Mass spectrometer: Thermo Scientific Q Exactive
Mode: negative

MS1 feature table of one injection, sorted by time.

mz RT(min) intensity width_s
754.973 15.23 3.8e5 4
97.026 15.23 2.8e5 1
698.999 15.23 2.5e5 3
779.962 15.23 2.3e5 3
387.787 15.23 1.1e5 3
918.979 15.23 1.1e5 4
694.003 15.24 2.5e5 3
873.983 15.24 2.5e5 1
940.012 15.24 2.4e5 5
902.959 15.24 1.4e5 5
533.991 15.25 5.3e5 7
568.009 15.25 4.8e5 5
322.995 15.25 3.1e5 2
487.001 15.25 2.7e5 8
646.017 15.25 2.6e5 2
685.975 15.25 9.0e5 7
486.006 15.25 5.7e5 6
672.969 15.25 4.7e5 6
750.978 15.25 4.4e5 2
633.538 15.25 2.7e5 2
746.985 15.25 2.6e5 3
914.984 15.25 2.6e5 1
553.987 15.25 2.4e5 5
472.003 15.25 2.3e5 4
604.473 15.25 2.3e5 4
668.976 15.26 3.8e5 4
905.009 15.26 2.9e5 4
141.235 15.26 2.8e5 2
115.076 15.26 2.7e5 2
586.973 15.26 2.1e5 3
657.497 15.26 5.0e5 6
141.966 15.26 4.7e5 4
926.965 15.26 4.6e5 5
550.627 15.26 2.6e5 2
118.041 15.26 2.6e5 43
664.982 15.26 2.5e5 1
715.958 15.26 2.3e5 3
673.026 15.26 2.1e5 4
305.856 15.26 1.7e5 7
313.104 15.27 4.9e5 6
562.970 15.27 4.5e5 2
158.989 15.27 4.3e5 41
844.962 15.27 4.1e5 3
101.060 15.27 3.9e5 53
762.959 15.27 2.9e5 6
645.474 15.27 2.8e5 3
524.994 15.27 2.7e5 3
448.967 15.27 1.1e5 3
709.977 15.27 5.4e5 2
696.988 15.27 5.3e5 7
791.980 15.27 3.9e5 5
778.991 15.27 3.8e5 6
594.989 15.27 3.5e5 2
469.347 15.27 3.4e5 4
580.959 15.27 2.3e5 2
545.971 15.27 2.2e5 2
512.985 15.27 1.9e5 5
347.020 15.28 3.2e5 4
627.975 15.28 2.9e5 5
130.060 15.28 2.1e5 1
199.170 15.28 1.8e5 4
386.788 15.28 7.0e5 2
590.966 15.28 3.7e5 3
570.986 15.28 1.9e5 3
264.016 15.29 7.6e5 19
614.985 15.29 5.6e5 8
283.961 15.29 5.4e5 10
225.994 15.29 4.2e5 7
544.940 15.29 2.1e5 7
498.955 15.29 2.0e5 2
74.024 15.29 1.1e5 3
386.777 15.29 6.3e5 3
366.965 15.29 1.7e5 2
203.032 15.29 1.6e5 1
680.956 15.30 2.8e5 7
670.906 15.30 1.7e5 3
142.996 15.30 6.4e5 22
305.198 15.30 5.3e5 5
532.981 15.30 5.1e5 10
442.992 15.30 3.7e5 9
278.986 15.30 2.8e5 14
484.919 15.30 1.9e5 13
307.997 15.31 2.6e5 7
329.987 15.31 2.0e5 4
265.016 15.31 1.9e5 4
284.962 15.31 1.7e5 9
424.982 15.31 1.4e5 2
94.980 15.31 8.9e5 5
375.178 15.31 1.8e5 5
550.949 15.32 7.1e5 7
588.904 15.32 1.8e5 8
494.994 15.32 1.2e5 2
360.989 15.32 5.3e5 11
390.000 15.32 4.3e5 11
304.859 15.32 2.1e5 6
591.948 15.32 1.3e5 4
358.953 15.32 1.2e5 2
754.944 15.32 1.2e5 4
121.014 15.33 4.5e5 3
96.999 15.33 2.6e5 6
215.015 15.33 2.2e5 9
658.975 15.33 1.9e5 6
426.960 15.33 1.9e5 8
672.943 15.33 1.1e5 2
180.037 15.33 6.5e5 7
126.905 15.33 6.5e5 3
122.022 15.33 5.5e5 13
201.020 15.33 5.3e5 8
265.074 15.33 3.5e5 8
261.978 15.33 3.0e5 17
417.321 15.33 2.7e5 20
137.027 15.33 2.5e5 3
462.937 15.33 2.5e5 9
508.963 15.33 2.0e5 3
197.048 15.34 5.1e5 7
386.942 15.34 4.5e5 8
227.086 15.34 2.6e5 64
506.900 15.34 2.3e5 7
200.054 15.34 1.7e5 3
160.962 15.34 1.7e5 11
566.921 15.34 1.7e5 6
186.038 15.34 1.7e5 3
340.050 15.34 1.3e5 2
365.030 15.34 1.2e5 2
468.945 15.34 5.4e5 9
352.212 15.34 2.6e5 6
83.025 15.34 2.1e5 2
283.029 15.34 2.1e5 45
598.954 15.34 1.6e5 2
631.955 15.34 1.3e5 4
82.003 15.35 3.0e5 3
135.045 15.35 2.1e5 65
95.025 15.35 1.2e5 3
120.016 15.35 9.1e5 6
105.037 15.35 8.4e5 2
242.965 15.35 3.5e5 16
179.976 15.35 2.7e5 31
149.055 15.35 2.5e5 38
118.051 15.35 2.1e5 3
318.068 15.35 2.0e5 4
180.977 15.35 1.6e5 21
247.984 15.35 1.5e5 3
390.294 15.35 1.4e5 3
281.052 15.35 1.2e5 3
368.976 15.36 5.0e5 12
117.001 15.36 2.1e5 3
104.035 15.36 1.8e5 13
74.024 15.36 1.4e5 4
136.051 15.36 1.4e5 21
239.039 15.36 1.3e5 2
236.065 15.36 5.8e5 6
450.979 15.36 4.7e5 10
222.030 15.36 2.6e5 3
258.047 15.36 1.5e5 6
235.181 15.37 1.6e5 7
328.058 15.37 1.3e5 2
176.043 15.37 1.2e5 3
267.090 15.37 2.3e5 8
93.046 15.37 1.6e5 5
185.076 15.37 1.3e5 8
166.983 15.38 3.6e5 7
227.005 15.38 1.6e5 4
151.039 15.38 1.2e5 2
143.107 15.38 3.3e5 91
424.898 15.38 1.9e5 13
260.892 15.39 2.2e5 27
76.039 15.39 1.3e5 2
116.972 15.39 7.6e5 2
304.939 15.39 3.1e5 14
402.916 15.39 2.6e5 15
92.975 15.39 1.8e5 6
258.986 15.39 1.7e5 22
196.994 15.40 7.2e5 14
73.029 15.40 5.9e5 19
380.934 15.40 4.6e5 17
286.973 15.40 3.5e5 15
147.067 15.40 3.0e5 7
342.895 15.40 2.6e5 17
179.049 15.40 1.1e5 2
78.981 15.40 1.1e5 2
92.034 15.41 1.3e5 15
168.066 15.41 1.1e5 2
222.913 15.42 4.4e5 4
264.100 15.42 2.2e5 6
105.038 15.42 8.8e5 6
105.989 15.42 4.2e5 7
233.086 15.42 2.1e5 5
96.939 15.43 3.2e5 3
142.075 15.43 1.3e5 2
305.198 15.43 1.2e5 2
224.165 15.43 5.4e5 13
344.958 15.44 1.2e5 8
83.025 15.45 4.8e5 7
96.939 15.45 3.5e5 6
141.074 15.45 1.7e5 2
238.910 15.45 1.5e5 27
186.103 15.45 1.4e5 44
178.895 15.45 1.3e5 18
78.936 15.45 1.3e5 4
298.931 15.45 7.3e5 33
